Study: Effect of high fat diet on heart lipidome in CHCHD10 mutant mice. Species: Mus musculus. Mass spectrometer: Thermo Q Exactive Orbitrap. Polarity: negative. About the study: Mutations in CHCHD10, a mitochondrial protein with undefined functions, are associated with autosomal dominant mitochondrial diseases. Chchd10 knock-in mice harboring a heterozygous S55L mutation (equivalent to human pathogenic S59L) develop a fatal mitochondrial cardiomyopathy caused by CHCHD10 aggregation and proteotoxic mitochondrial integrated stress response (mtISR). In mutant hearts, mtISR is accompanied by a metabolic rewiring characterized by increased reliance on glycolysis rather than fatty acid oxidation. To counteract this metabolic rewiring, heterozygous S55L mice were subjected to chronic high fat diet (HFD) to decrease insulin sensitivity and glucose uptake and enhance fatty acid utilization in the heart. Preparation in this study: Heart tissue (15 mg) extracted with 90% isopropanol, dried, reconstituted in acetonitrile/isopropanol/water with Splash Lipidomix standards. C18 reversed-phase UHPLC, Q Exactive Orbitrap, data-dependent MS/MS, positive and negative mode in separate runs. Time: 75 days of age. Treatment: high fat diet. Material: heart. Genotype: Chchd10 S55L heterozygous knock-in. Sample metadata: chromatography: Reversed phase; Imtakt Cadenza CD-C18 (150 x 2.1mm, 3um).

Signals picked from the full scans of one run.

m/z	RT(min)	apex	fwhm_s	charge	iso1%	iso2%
1542.027	17.75	2.6e5	7	1	83	-
1537.044	17.75	2.3e5	5	1	128	108
634.881	17.75	1.6e5	24	-	-	-
824.485	17.75	1.5e5	13	-	-	-
804.524	17.75	1.3e5	8	-	-	-
920.460	17.75	1.2e5	7	-	-	-
379.268	17.75	6.5e4	43	-	-	-
921.600	17.77	1.5e5	7	-	-	-
633.884	17.77	1.3e5	14	-	-	-
856.491	17.79	2.2e5	8	1	79	-
794.534	17.79	1.9e5	9	-	-	-
795.536	17.79	1.6e5	6	-	-	-
771.960	17.79	1.4e5	10	-	-	-
772.587	17.81	3.8e5	7	-	-	-
902.486	17.81	2.7e5	7	-	-	-
1540.109	17.81	2.0e5	6	-	-	-
959.615	17.81	1.6e5	6	-	-	-
1566.119	17.81	1.1e5	7	-	-	-
870.505	17.81	1.1e5	6	-	-	-
561.489	17.81	8.6e4	15	-	-	-
752.524	17.82	2.5e5	15	1	62	-
1544.109	17.82	2.3e5	5	1	117	-
848.582	17.82	2.2e5	8	-	-	-
1518.090	17.82	1.7e5	6	1	98	-
752.560	17.82	1.5e5	6	-	-	-
907.590	17.82	1.4e5	7	-	-	-
906.584	17.82	1.4e5	7	-	-	-
1558.113	17.82	1.3e5	13	-	-	-
340.202	17.82	9.3e4	7	-	-	-
875.564	17.84	3.0e5	8	-	-	-
823.550	17.84	2.4e5	7	-	-	-
884.564	17.84	2.1e5	9	-	-	-
833.568	17.84	2.0e5	7	-	-	-
1580.103	17.86	6.0e5	10	1	88	-
824.546	17.86	2.1e5	14	-	-	-
756.553	17.86	1.8e5	8	-	-	-
845.566	17.86	1.6e5	10	1	74	-
723.516	17.86	1.1e5	6	-	-	-
864.613	17.88	4.7e5	10	1	80	-
981.568	17.88	3.2e5	6	1	50	-
